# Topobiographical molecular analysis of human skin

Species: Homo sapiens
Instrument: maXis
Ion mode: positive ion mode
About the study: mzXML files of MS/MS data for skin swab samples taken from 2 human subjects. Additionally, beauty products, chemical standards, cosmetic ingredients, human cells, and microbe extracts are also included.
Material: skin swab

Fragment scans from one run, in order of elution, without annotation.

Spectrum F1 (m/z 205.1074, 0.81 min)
189.0717; 11%,
188.2437; 8%,
188.0696; 100%,
188.0365; 7%,
177.0567; 7%,
171.0659; 8%,
160.0572; 10%,
148.0615; 9%,
147.0598; 13%,
146.0599; 28%,
145.9246; 7%,
144.1039; 8%,
144.0801; 7%,
143.0715; 19%,
142.0623; 7%,
141.0605; 7%,
133.0821; 7%,
132.0886; 11%,
131.0669; 7%,
130.0659; 15%,
121.0770; 8%,
118.0637; 21%,
117.0569; 13%,
115.0542; 26%

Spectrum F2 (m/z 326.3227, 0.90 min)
304.2934; 6%,
304.2506; 3%,
303.2884; 19%,
303.2181; 3%,
287.2947; 3%,
286.3503; 3%,
286.2818; 25%,
285.2792; 100%,
267.2674; 11%,
259.0497; 3%,
249.2560; 4%,
233.2228; 5%,
229.2173; 3%,
215.2016; 5%,
191.1818; 3%,
173.1497; 4%,
171.1412; 3%,
165.1679; 3%,
151.1472; 5%,
139.1131; 6%,
137.1320; 5%,
125.1363; 5%,
125.0935; 3%,
123.1170; 5%,
111.1149; 5%,
109.1002; 7%,
103.0717; 6%,
101.0620; 3%

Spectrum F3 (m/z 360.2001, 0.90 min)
358.2706; 5%,
308.1784; 10%,
301.1375; 10%,
268.1488; 9%,
164.0787; 25%,
163.0755; 100%,
149.0233; 9%,
105.0334; 26%,
102.9475; 8%

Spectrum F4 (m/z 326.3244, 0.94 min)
304.2946; 7%,
303.2890; 19%,
287.2793; 4%,
286.2816; 20%,
285.2779; 100%,
268.2698; 8%,
267.2650; 17%,
265.2601; 6%,
249.2578; 7%,
241.2209; 4%,
220.9671; 4%,
219.1931; 4%,
216.2054; 4%,
201.1834; 9%,
191.1764; 4%,
177.1677; 5%,
163.1478; 3%,
149.1181; 3%,
149.0695; 4%,
138.1406; 4%,
137.1324; 9%,
135.1172; 3%,
125.1356; 3%,
124.1191; 4%,
123.1160; 4%,
116.1190; 4%,
112.1170; 4%,
109.0997; 5%

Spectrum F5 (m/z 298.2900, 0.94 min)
280.1204; 4%,
276.2617; 9%,
275.2592; 22%,
259.2529; 10%,
258.2514; 20%,
257.2475; 100%,
257.0729; 5%,
243.2198; 4%,
240.2373; 4%,
239.2362; 27%,
238.2166; 5%,
237.2121; 8%,
221.2260; 5%,
201.1906; 4%,
200.1726; 4%,
183.0051; 4%,
178.0977; 5%,
173.1507; 7%,
165.1629; 4%,
143.1056; 5%,
131.1055; 7%,
127.1094; 4%,
125.0934; 4%,
123.1163; 9%,
117.0865; 4%,
109.0965; 4%,
97.0671; 4%,
95.0844; 6%

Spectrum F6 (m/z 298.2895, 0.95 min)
275.2567; 28%,
264.1917; 4%,
258.2490; 26%,
257.2992; 5%,
257.2471; 100%,
244.1104; 5%,
240.2353; 6%,
239.2364; 21%,
238.8951; 5%,
221.2307; 5%,
220.1816; 4%,
219.1944; 5%,
182.0220; 5%,
178.9770; 5%,
177.1676; 6%,
177.0909; 5%,
173.1509; 7%,
167.1490; 6%,
153.1286; 9%,
137.1306; 8%,
135.1121; 8%,
131.1043; 9%,
124.0836; 8%,
123.1183; 7%,
117.0958; 8%,
111.1180; 7%,
109.1002; 11%,
103.0744; 11%

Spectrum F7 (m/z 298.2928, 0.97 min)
283.1710; 4%,
283.1263; 4%,
281.2593; 5%,
279.0663; 5%,
276.2612; 10%,
275.2579; 32%,
259.2524; 4%,
258.2524; 26%,
257.2487; 100%,
245.0835; 4%,
240.2348; 6%,
239.2361; 21%,
200.0965; 5%,
176.9189; 5%,
173.1517; 12%,
167.1375; 5%,
163.0717; 4%,
159.1351; 6%,
155.1055; 4%,
152.1142; 5%,
149.1252; 5%,
145.1227; 4%,
141.1651; 6%,
141.1004; 5%,
137.1305; 4%,
117.0884; 7%,
113.1326; 5%,
103.0751; 12%

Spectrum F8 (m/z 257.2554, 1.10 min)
255.2559; 33%,
225.0703; 34%,
219.2143; 83%,
217.1887; 36%,
201.1837; 84%,
191.1929; 31%,
187.1723; 64%,
181.1559; 33%,
173.1509; 45%,
168.1478; 36%,
167.1464; 38%,
163.0752; 56%,
159.1398; 81%,
159.0901; 31%,
153.1656; 34%,
145.1237; 59%,
136.9212; 34%,
135.1202; 36%,
131.1078; 64%,
129.1234; 33%,
125.0963; 47%,
121.1039; 36%,
117.0891; 59%,
114.0884; 33%,
111.0807; 34%,
107.0493; 36%,
103.0759; 100%,
97.0808; 38%

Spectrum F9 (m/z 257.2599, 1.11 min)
240.2430; 38%,
236.9846; 36%,
215.1957; 40%,
201.1882; 42%,
196.9062; 33%,
195.1331; 33%,
188.1742; 50%,
181.1602; 47%,
174.1558; 39%,
173.1536; 85%,
163.1511; 33%,
159.1388; 67%,
153.1265; 100%,
149.1302; 75%,
145.1251; 69%,
140.1127; 33%,
139.1135; 53%,
135.1180; 39%,
131.1068; 54%,
125.0984; 75%,
121.1004; 74%,
117.0890; 99%,
111.1159; 38%,
107.0853; 86%,
103.0733; 53%,
97.1060; 50%,
97.0626; 35%,
95.0813; 53%

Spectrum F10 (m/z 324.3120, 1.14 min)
316.1593; 5%,
304.2906; 11%,
303.2905; 18%,
303.2009; 5%,
286.2816; 22%,
285.2787; 100%,
283.2611; 8%,
267.2673; 23%,
267.0919; 5%,
265.2503; 7%,
257.0378; 5%,
250.2632; 7%,
249.2596; 17%,
247.2341; 7%,
229.2154; 9%,
210.1935; 5%,
173.1544; 9%,
165.1603; 5%,
145.1234; 5%,
140.1528; 5%,
135.1172; 5%,
131.1055; 5%,
127.1475; 5%,
126.1050; 5%,
125.0935; 5%,
109.0995; 5%,
99.1208; 5%,
95.0852; 8%

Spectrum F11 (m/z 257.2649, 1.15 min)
237.2192; 24%,
215.2013; 17%,
213.9231; 24%,
207.1235; 16%,
205.1781; 24%,
201.1840; 29%,
189.1804; 15%,
187.1677; 36%,
173.1543; 45%,
168.1504; 15%,
163.1486; 38%,
151.1082; 15%,
150.1370; 17%,
149.1366; 29%,
139.1121; 20%,
131.1064; 24%,
127.1475; 15%,
125.0961; 27%,
123.1178; 15%,
121.1016; 24%,
117.0889; 100%,
111.1168; 15%,
111.0837; 18%,
109.1016; 16%,
103.0740; 48%,
97.1043; 17%,
97.0640; 41%,
91.0538; 17%

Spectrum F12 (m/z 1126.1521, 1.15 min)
943.9921; 6%,
923.0132; 16%,
922.0158; 25%,
790.0143; 6%,
769.9965; 8%,
716.6249; 9%,
677.9886; 13%,
560.7227; 8%,
550.9032; 8%,
522.9602; 8%,
306.8592; 5%,
209.0810; 13%,
206.1054; 8%,
205.0968; 100%,
189.0767; 5%,
188.0719; 40%,
146.0569; 8%,
143.0675; 9%,
140.1175; 9%,
132.0793; 10%

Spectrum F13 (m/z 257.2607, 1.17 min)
237.2180; 46%,
233.0711; 48%,
219.1947; 46%,
201.1840; 63%,
196.1732; 46%,
196.1370; 50%,
195.1751; 41%,
187.1622; 72%,
173.1470; 46%,
171.1386; 52%,
164.9330; 50%,
163.0745; 43%,
153.1250; 41%,
145.1238; 100%,
140.1198; 46%,
139.1133; 43%,
128.0615; 50%,
126.1003; 50%,
125.1378; 43%,
125.0956; 46%,
123.1231; 50%,
117.0893; 67%,
115.1100; 43%,
111.1222; 50%,
111.0509; 54%,
110.0476; 41%,
109.1006; 57%,
103.0747; 96%

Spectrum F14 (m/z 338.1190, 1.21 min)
336.1273; 69%,
323.2143; 42%,
321.1279; 58%,
285.1575; 81%,
257.2369; 58%,
239.2396; 100%,
200.8934; 78%,
183.1020; 53%,
165.0480; 64%,
155.1032; 56%

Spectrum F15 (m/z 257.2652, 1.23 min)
242.2441; 28%,
229.2203; 28%,
220.2141; 51%,
219.2087; 44%,
218.9267; 28%,
217.0774; 31%,
205.1767; 36%,
201.1857; 35%,
195.9214; 36%,
177.1607; 36%,
173.1551; 44%,
164.1170; 28%,
163.1471; 75%,
149.1318; 37%,
145.1203; 43%,
137.0585; 32%,
131.1087; 100%,
125.0949; 47%,
123.1166; 30%,
121.1032; 44%,
117.0884; 67%,
111.1180; 69%,
111.0809; 48%,
109.1018; 94%,
103.0765; 93%,
101.0604; 31%,
97.0671; 30%,
89.0539; 28%

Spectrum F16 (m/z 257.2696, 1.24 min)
241.0789; 22%,
234.9384; 21%,
219.2122; 56%,
209.0823; 21%,
201.1772; 20%,
195.1690; 18%,
177.1597; 24%,
168.1452; 24%,
159.1354; 68%,
149.1350; 29%,
149.1180; 23%,
145.1415; 21%,
140.1222; 28%,
140.0775; 18%,
139.1472; 23%,
139.1112; 24%,
131.1073; 69%,
125.1312; 18%,
125.0956; 37%,
119.0856; 20%,
117.0911; 29%,
111.1159; 35%,
111.0761; 39%,
107.0853; 38%,
105.0297; 18%,
103.0748; 100%,
97.0650; 19%,
95.0865; 34%

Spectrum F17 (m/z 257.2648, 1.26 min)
221.0350; 34%,
219.2119; 36%,
217.0598; 38%,
216.2002; 38%,
216.0124; 34%,
213.9282; 34%,
187.9382; 36%,
187.1680; 83%,
181.0577; 42%,
179.1154; 33%,
153.1311; 33%,
149.1302; 64%,
135.1164; 55%,
132.9009; 33%,
132.1090; 34%,
125.0943; 48%,
123.0383; 33%,
117.0897; 70%,
113.0967; 38%,
111.1181; 56%,
111.0791; 56%,
109.0944; 33%,
107.0841; 44%,
105.0460; 34%,
104.0783; 38%,
103.0746; 100%,
101.0629; 72%,
99.0436; 38%

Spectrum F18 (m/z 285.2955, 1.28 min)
265.2518; 30%,
261.2335; 30%,
243.2285; 64%,
233.2046; 54%,
229.2139; 55%,
201.1829; 57%,
187.1705; 33%,
179.1792; 32%,
174.1558; 42%,
173.1523; 52%,
167.1413; 49%,
159.1373; 36%,
153.1259; 36%,
143.1055; 33%,
141.1667; 30%,
139.1093; 45%,
136.1167; 57%,
125.0967; 36%,
118.0983; 35%,
117.0901; 55%,
115.0770; 30%,
111.1201; 29%,
111.0802; 39%,
109.0994; 35%,
103.0745; 100%,
101.0581; 32%,
97.1022; 46%,
97.0602; 30%

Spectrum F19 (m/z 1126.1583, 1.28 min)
924.0463; 6%,
923.9904; 9%,
923.0145; 13%,
922.0074; 51%,
852.9507; 9%,
790.0102; 8%,
677.9964; 5%,
565.9546; 8%,
433.9336; 8%,
206.1016; 10%,
205.0983; 100%,
190.0729; 7%,
189.0722; 20%,
188.0695; 77%,
170.0609; 7%,
159.0956; 7%,
146.0591; 35%,
132.0783; 6%

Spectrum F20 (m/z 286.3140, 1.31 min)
283.2602; 49%,
271.1523; 54%,
265.2568; 98%,
258.0906; 56%,
247.2327; 51%,
243.2367; 78%,
233.2106; 54%,
219.1973; 88%,
211.1036; 49%,
209.1938; 54%,
202.1916; 49%,
201.1872; 66%,
201.0116; 56%,
194.0376; 51%,
187.1769; 51%,
174.1715; 68%,
172.1362; 61%,
166.1403; 54%,
157.9661; 51%,
154.1390; 56%,
153.1279; 100%,
135.1071; 49%,
111.0760; 54%,
103.0750; 100%,
97.0651; 54%,
95.0837; 59%,
93.0739; 46%,
89.0614; 63%

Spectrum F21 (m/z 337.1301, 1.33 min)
335.2201; 43%,
335.1246; 100%,
321.9762; 43%,
289.0786; 57%,
257.2466; 41%,
253.1131; 52%,
240.1043; 55%,
239.2302; 43%,
228.1559; 43%,
137.0608; 55%,
120.8954; 52%,
111.1180; 52%

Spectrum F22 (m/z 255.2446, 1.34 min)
240.7733; 50%,
239.1527; 40%,
238.2564; 41%,
234.2258; 38%,
231.9382; 41%,
219.2113; 52%,
213.9165; 64%,
195.1803; 40%,
194.1013; 38%,
181.1605; 64%,
173.1538; 62%,
163.1422; 41%,
159.1352; 52%,
149.1301; 38%,
139.1082; 36%,
137.1306; 38%,
136.1230; 38%,
133.0843; 43%,
131.1009; 38%,
129.1257; 34%,
125.0956; 34%,
123.1243; 43%,
121.1019; 36%,
117.0905; 100%,
111.1138; 34%,
111.0808; 62%,
103.0767; 97%,
95.0852; 59%

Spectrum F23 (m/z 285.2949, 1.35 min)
274.9237; 48%,
265.2530; 57%,
248.2497; 43%,
247.2437; 65%,
243.2344; 79%,
229.2166; 71%,
215.1984; 67%,
201.1841; 57%,
195.1831; 40%,
187.1686; 59%,
177.1676; 57%,
173.1530; 57%,
167.1415; 37%,
153.1260; 70%,
150.1321; 54%,
149.1327; 60%,
147.1169; 41%,
145.1239; 94%,
143.1053; 51%,
135.1149; 100%,
125.0961; 75%,
124.1190; 40%,
118.0659; 40%,
117.0906; 59%,
111.1158; 75%,
111.0813; 37%,
107.0857; 97%,
103.0747; 56%

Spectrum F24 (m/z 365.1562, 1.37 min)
356.1019; 91%,
349.1987; 96%,
349.1504; 83%,
348.1110; 87%,
323.2259; 83%,
248.0023; 83%,
213.8816; 83%,
206.0945; 83%,
189.0955; 96%,
175.0700; 100%,
151.1007; 96%,
146.0554; 83%

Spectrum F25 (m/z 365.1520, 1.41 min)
289.0346; 72%,
285.2848; 72%,
279.9207; 72%,
254.0185; 62%,
243.0957; 100%,
235.0617; 53%,
154.9496; 66%

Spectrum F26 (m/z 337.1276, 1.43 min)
335.2259; 58%,
335.1265; 77%,
303.2424; 81%,
270.0437; 81%,
243.9955; 73%,
239.2917; 100%,
239.2388; 73%,
208.0945; 92%,
177.0962; 73%,
163.1505; 81%,
115.0545; 77%

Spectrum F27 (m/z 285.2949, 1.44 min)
269.1494; 41%,
267.2642; 39%,
265.2477; 49%,
243.2358; 51%,
230.2216; 49%,
219.2210; 41%,
216.2054; 61%,
205.1824; 37%,
202.1855; 80%,
191.1776; 58%,
187.1653; 76%,
185.1548; 44%,
181.0952; 41%,
163.1479; 100%,
159.1389; 51%,
153.1262; 53%,
139.1108; 88%,
135.1149; 42%,
131.1056; 37%,
125.1290; 75%,
125.0955; 95%,
123.1156; 64%,
117.0903; 61%,
115.0789; 56%,
103.0761; 75%,
101.0601; 42%,
95.0865; 73%,
93.0671; 39%

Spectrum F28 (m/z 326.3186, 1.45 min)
305.3060; 4%,
304.2935; 9%,
303.2889; 26%,
286.2817; 19%,
285.2784; 100%,
267.2693; 15%,
266.2554; 6%,
263.9075; 4%,
249.2537; 7%,
246.7767; 4%,
241.2086; 4%,
219.1886; 5%,
205.1767; 4%,
201.1837; 6%,
193.2022; 4%,
187.1732; 4%,
177.1492; 10%,
167.1418; 4%,
163.1455; 4%,
153.1656; 5%,
151.1505; 4%,
141.1617; 4%,
135.1137; 5%,
123.1161; 8%,
117.0937; 4%,
111.1159; 7%,
109.1020; 8%,
103.0747; 9%

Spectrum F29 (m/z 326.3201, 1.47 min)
303.2883; 26%,
287.2831; 3%,
286.2799; 23%,
285.2789; 100%,
267.2665; 16%,
249.2552; 7%,
247.2454; 3%,
243.2322; 3%,
233.2107; 3%,
218.8443; 4%,
213.1856; 4%,
205.1966; 4%,
202.1832; 4%,
201.1781; 3%,
195.0943; 4%,
189.1804; 4%,
187.1720; 6%,
165.1603; 3%,
159.1358; 4%,
157.1202; 3%,
151.1424; 4%,
137.1302; 3%,
135.1149; 6%,
125.0995; 4%,
124.1235; 3%,
117.0894; 8%,
111.1180; 3%,
109.0999; 6%

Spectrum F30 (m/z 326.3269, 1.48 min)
304.2915; 10%,
303.2904; 17%,
293.1117; 4%,
287.2864; 5%,
286.2836; 13%,
285.2788; 100%,
282.9959; 3%,
267.2706; 17%,
265.2510; 5%,
249.2532; 3%,
243.2288; 4%,
237.0702; 3%,
215.2037; 5%,
209.1903; 5%,
201.1836; 3%,
191.1825; 4%,
187.1635; 3%,
173.1497; 6%,
163.1454; 4%,
157.1202; 3%,
137.1306; 6%,
126.0982; 4%,
125.1289; 4%,
109.0993; 4%,
103.0735; 4%,
101.0561; 3%,
97.0945; 3%,
95.0856; 8%

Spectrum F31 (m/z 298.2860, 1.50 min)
281.9568; 3%,
276.2610; 5%,
275.2565; 26%,
272.9297; 4%,
263.8234; 4%,
261.1435; 3%,
259.2546; 3%,
258.2492; 14%,
257.2476; 100%,
247.1453; 3%,
241.2548; 3%,
240.2431; 6%,
239.2353; 17%,
233.2198; 3%,
220.9257; 4%,
211.0908; 3%,
173.1576; 4%,
167.1413; 4%,
154.1291; 4%,
153.1606; 3%,
145.1225; 8%,
137.1292; 3%,
131.1123; 4%,
125.1312; 3%,
125.0946; 4%,
121.0987; 6%,
111.1159; 6%,
103.0706; 4%

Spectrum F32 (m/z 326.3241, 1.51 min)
304.2930; 6%,
303.2869; 19%,
286.2812; 16%,
285.2783; 100%,
268.2740; 5%,
267.2685; 21%,
265.2592; 2%,
249.2621; 5%,
247.2370; 5%,
206.1974; 3%,
201.1844; 5%,
199.1696; 2%,
187.1710; 5%,
167.1438; 2%,
159.0650; 2%,
153.1336; 2%,
149.1326; 4%,
146.1227; 2%,
141.1619; 4%,
138.1335; 2%,
123.1146; 5%,
118.0983; 2%,
111.1149; 4%,
109.1054; 3%,
103.0766; 11%,
97.1003; 2%,
96.0901; 3%,
95.0863; 5%

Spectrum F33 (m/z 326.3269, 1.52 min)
303.2875; 26%,
287.2866; 5%,
286.2817; 25%,
285.2790; 100%,
285.0533; 3%,
268.2720; 7%,
267.2690; 15%,
251.2599; 3%,
215.2015; 5%,
207.2150; 3%,
205.1843; 5%,
201.1846; 5%,
199.1669; 3%,
181.1567; 3%,
163.1475; 5%,
153.1730; 3%,
151.1462; 6%,
145.1207; 4%,
141.1643; 5%,
125.0976; 5%,
123.1174; 4%,
118.0919; 3%,
117.0953; 5%,
111.1203; 4%,
109.1002; 7%,
101.0601; 4%,
97.1004; 4%,
95.0851; 5%

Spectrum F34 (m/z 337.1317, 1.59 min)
335.1242; 100%,
319.2919; 26%,
299.0917; 23%,
294.0518; 23%,
276.0423; 23%,
275.0885; 26%,
272.1124; 29%,
257.2449; 23%,
239.2413; 31%,
199.0630; 25%,
174.0500; 17%,
159.1327; 23%,
125.0978; 25%,
109.1068; 29%,
106.0365; 23%

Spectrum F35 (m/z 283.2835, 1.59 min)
267.2737; 44%,
265.2536; 96%,
248.2498; 63%,
247.2399; 69%,
246.1772; 40%,
229.2183; 54%,
201.1818; 73%,
187.1661; 71%,
185.1846; 40%,
185.1575; 48%,
177.1638; 98%,
177.1438; 44%,
173.1523; 54%,
171.1438; 40%,
171.0943; 63%,
157.1252; 46%,
153.1288; 77%,
149.1325; 37%,
141.1147; 37%,
135.1149; 54%,
129.0895; 40%,
125.1311; 38%,
125.0978; 44%,
123.1199; 75%,
121.0979; 67%,
116.1147; 40%,
103.0746; 100%,
95.0830; 58%

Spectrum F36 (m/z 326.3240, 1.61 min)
317.1038; 6%,
304.2926; 7%,
303.2870; 23%,
297.1522; 5%,
287.2875; 4%,
286.2801; 39%,
285.2782; 100%,
268.2744; 9%,
267.2663; 19%,
249.2909; 5%,
249.2497; 8%,
248.2279; 5%,
213.1873; 4%,
209.1858; 4%,
194.9609; 4%,
153.1299; 5%,
139.1472; 4%,
137.1329; 8%,
126.0960; 4%,
123.1210; 7%,
121.1031; 5%,
117.0908; 9%,
113.1348; 4%,
111.1170; 7%,
109.1048; 4%,
107.0832; 5%,
103.0722; 5%,
95.0895; 5%

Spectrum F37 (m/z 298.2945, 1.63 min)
276.2642; 3%,
275.2566; 22%,
258.8290; 3%,
258.2509; 26%,
257.2488; 100%,
240.2363; 4%,
239.2387; 20%,
237.2233; 3%,
235.0969; 3%,
215.1833; 2%,
203.9510; 3%,
192.9756; 3%,
177.0917; 3%,
173.1550; 5%,
165.1807; 3%,
163.1490; 3%,
159.1377; 3%,
145.1295; 3%,
139.1120; 5%,
137.1329; 3%,
137.0980; 3%,
127.1497; 3%,
125.1278; 5%,
125.1022; 3%,
123.1177; 2%,
109.1005; 5%,
103.0720; 5%,
95.0855; 5%

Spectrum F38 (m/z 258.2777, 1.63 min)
256.2892; 38%,
244.1135; 34%,
219.2082; 42%,
215.2056; 43%,
215.0434; 35%,
212.1406; 31%,
201.1822; 49%,
201.0934; 35%,
173.1497; 52%,
153.1274; 29%,
149.1348; 34%,
147.1194; 29%,
145.1223; 37%,
139.1128; 57%,
139.0393; 29%,
135.1172; 32%,
132.0999; 31%,
125.0968; 57%,
123.1167; 37%,
121.1057; 38%,
117.0907; 48%,
115.0790; 37%,
111.0801; 95%,
110.1039; 37%,
109.1006; 37%,
107.0832; 60%,
103.0762; 100%,
95.0852; 55%

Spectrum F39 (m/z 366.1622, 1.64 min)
348.1705; 48%,
345.2570; 45%,
336.8941; 38%,
331.2422; 36%,
303.9594; 45%,
285.2821; 38%,
267.2653; 100%,
187.0670; 48%,
148.0348; 50%,
146.0026; 57%,
107.0359; 64%

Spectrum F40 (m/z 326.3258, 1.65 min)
304.2924; 5%,
303.2879; 26%,
286.2824; 22%,
285.2786; 100%,
268.2644; 6%,
267.2668; 13%,
265.2492; 5%,
263.0295; 3%,
216.2052; 3%,
203.0746; 4%,
201.1829; 3%,
187.1703; 7%,
173.1445; 3%,
155.1798; 3%,
149.1338; 3%,
145.1198; 3%,
139.1136; 3%,
138.1358; 3%,
137.1315; 6%,
125.0950; 3%,
123.1173; 11%,
121.1020; 3%,
117.0915; 7%,
116.0782; 4%,
115.0758; 4%,
111.1169; 5%,
109.1001; 9%,
97.1012; 5%

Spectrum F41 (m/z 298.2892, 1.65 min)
279.1195; 4%,
276.2583; 8%,
275.9663; 3%,
275.2585; 32%,
259.2494; 4%,
258.2500; 26%,
257.2468; 100%,
240.2364; 8%,
239.2361; 23%,
237.2248; 3%,
221.2508; 3%,
221.2301; 3%,
219.1031; 3%,
215.2023; 3%,
201.1882; 3%,
191.1818; 4%,
176.9877; 3%,
174.1584; 4%,
145.1222; 4%,
137.1298; 4%,
135.1218; 3%,
125.0959; 3%,
123.1158; 3%,
111.0844; 4%,
109.1007; 7%,
105.0357; 3%,
103.0746; 5%,
95.0859; 5%

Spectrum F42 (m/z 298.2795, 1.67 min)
276.2579; 8%,
275.2561; 25%,
275.2072; 9%,
266.1924; 5%,
258.2494; 34%,
258.0969; 6%,
257.2471; 100%,
246.9264; 5%,
239.2346; 16%,
239.1501; 5%,
216.2052; 5%,
195.1746; 5%,
187.1703; 5%,
178.1613; 5%,
166.1633; 5%,
165.1602; 5%,
159.1402; 11%,
155.1773; 4%,
152.1485; 5%,
135.1148; 5%,
133.0842; 6%,
132.0792; 6%,
127.1474; 5%,
125.0911; 4%,
109.1006; 5%,
103.0762; 5%,
97.0631; 5%,
95.0851; 5%

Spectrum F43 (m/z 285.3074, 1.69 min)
283.1631; 24%,
262.9263; 31%,
247.2389; 37%,
230.9904; 24%,
230.2166; 23%,
229.2044; 23%,
201.1788; 31%,
195.1774; 39%,
191.1784; 27%,
187.1668; 63%,
181.1565; 28%,
171.1697; 23%,
163.1403; 30%,
159.1362; 48%,
153.1286; 26%,
149.1334; 51%,
145.1198; 24%,
139.1140; 24%,
135.1125; 26%,
125.0949; 47%,
121.1001; 100%,
117.0894; 38%,
115.0736; 30%,
107.0841; 22%,
103.0753; 58%,
101.0607; 36%,
97.0631; 46%,
95.0832; 23%

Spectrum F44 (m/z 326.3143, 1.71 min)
303.2867; 10%,
287.2853; 8%,
286.2795; 22%,
285.2782; 100%,
268.2736; 8%,
267.2658; 12%,
254.0343; 5%,
249.2538; 7%,
248.2434; 6%,
215.1906; 5%,
205.1936; 5%,
195.1747; 7%,
173.1549; 5%,
169.2038; 5%,
153.0867; 5%,
151.1480; 6%,
149.0257; 5%,
141.1616; 7%,
137.1445; 5%,
134.0838; 5%,
131.1054; 5%,
129.0889; 4%,
123.1177; 4%,
117.0893; 6%,
113.1326; 4%,
111.1141; 6%,
109.1008; 4%,
103.0733; 8%

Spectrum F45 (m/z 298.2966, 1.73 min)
289.1426; 4%,
277.0837; 4%,
275.2549; 29%,
259.2576; 6%,
258.2501; 34%,
257.2464; 100%,
241.2484; 4%,
240.2408; 6%,
239.2358; 19%,
223.1236; 4%,
222.2217; 4%,
221.2279; 6%,
186.9853; 4%,
185.1493; 4%,
173.1496; 7%,
157.1190; 4%,
151.1471; 4%,
139.1391; 4%,
137.1320; 3%,
131.1077; 3%,
125.1365; 4%,
123.1176; 4%,
118.0874; 4%,
113.1368; 4%,
111.0823; 4%,
110.1053; 7%,
109.1005; 9%,
107.9614; 4%

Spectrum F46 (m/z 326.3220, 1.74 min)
317.3045; 4%,
304.2905; 5%,
303.2891; 14%,
287.2850; 5%,
286.2820; 14%,
285.2783; 100%,
268.2706; 6%,
267.2662; 15%,
265.2522; 4%,
249.2636; 4%,
243.2382; 3%,
229.2109; 3%,
227.1988; 3%,
201.1852; 3%,
195.1758; 2%,
193.1938; 3%,
167.1424; 2%,
159.1335; 2%,
139.1136; 2%,
137.1326; 3%,
125.0957; 2%,
123.1160; 4%,
121.0993; 3%,
111.1161; 7%,
111.0802; 3%,
109.1021; 3%,
103.0751; 3%,
95.0865; 3%

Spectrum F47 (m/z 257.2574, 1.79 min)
240.1218; 27%,
225.1507; 26%,
219.2108; 36%,
195.1774; 30%,
195.1302; 26%,
191.1763; 25%,
188.1617; 27%,
187.1676; 83%,
177.1437; 29%,
173.1511; 36%,
163.1486; 74%,
163.0744; 42%,
159.1351; 44%,
153.1273; 52%,
149.1287; 43%,
145.1228; 64%,
140.1127; 26%,
135.1180; 26%,
133.0865; 27%,
131.1031; 27%,
127.1086; 25%,
123.1164; 49%,
117.0891; 100%,
111.0823; 29%,
109.0993; 46%,
103.0750; 91%,
97.1012; 48%,
95.0814; 45%

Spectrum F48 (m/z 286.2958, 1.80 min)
284.2950; 37%,
283.2802; 38%,
265.2704; 48%,
248.2372; 64%,
248.0117; 59%,
244.2221; 38%,
243.2295; 57%,
229.2169; 51%,
215.2017; 49%,
201.1828; 57%,
191.1785; 100%,
187.1705; 48%,
173.1525; 38%,
171.0813; 38%,
169.1236; 38%,
168.1451; 60%,
143.1126; 41%,
136.0756; 37%,
135.1150; 59%,
129.1211; 37%,
126.1071; 37%,
124.1190; 46%,
121.1037; 35%,
117.0918; 92%,
112.1177; 35%,
109.1027; 40%,
103.0753; 89%,
95.0862; 38%

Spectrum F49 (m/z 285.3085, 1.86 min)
266.2574; 26%,
265.2510; 33%,
229.2202; 23%,
209.1886; 22%,
206.1859; 24%,
202.1916; 23%,
201.1821; 49%,
195.1692; 22%,
177.1611; 25%,
167.1515; 26%,
159.1384; 28%,
155.0982; 29%,
153.1253; 53%,
149.1309; 35%,
143.1103; 22%,
139.1103; 34%,
135.1149; 51%,
133.0957; 22%,
125.0944; 26%,
122.1101; 25%,
121.1009; 23%,
115.0716; 22%,
111.1136; 33%,
109.0973; 41%,
107.0832; 21%,
103.0740; 100%,
102.0639; 25%,
95.0864; 39%

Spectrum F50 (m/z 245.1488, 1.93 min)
226.1394; 61%,
225.2224; 55%,
215.0463; 58%,
210.1647; 50%,
209.1485; 55%,
207.1379; 63%,
203.0577; 63%,
199.9617; 50%,
197.1281; 100%,
188.0742; 61%,
187.0977; 84%,
183.1046; 50%,
181.0416; 66%,
171.0840; 50%,
167.0976; 63%,
158.9585; 53%,
155.0676; 61%,
153.0180; 58%,
143.1080; 53%,
132.1074; 58%,
117.0593; 55%,
101.0261; 61%

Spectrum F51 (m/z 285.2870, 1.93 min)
248.2454; 47%,
247.2339; 49%,
237.1499; 41%,
229.2132; 66%,
225.1061; 36%,
219.2079; 37%,
215.2011; 64%,
209.1830; 36%,
201.1903; 56%,
181.1581; 39%,
176.1266; 42%,
167.1182; 37%,
166.1276; 41%,
163.1480; 37%,
159.1378; 63%,
153.1246; 64%,
149.1319; 36%,
137.1351; 36%,
135.1163; 68%,
131.1035; 41%,
125.0944; 56%,
121.1025; 36%,
117.0911; 100%,
115.0731; 63%,
111.1147; 36%,
103.0733; 73%,
95.0852; 61%,
89.0615; 42%
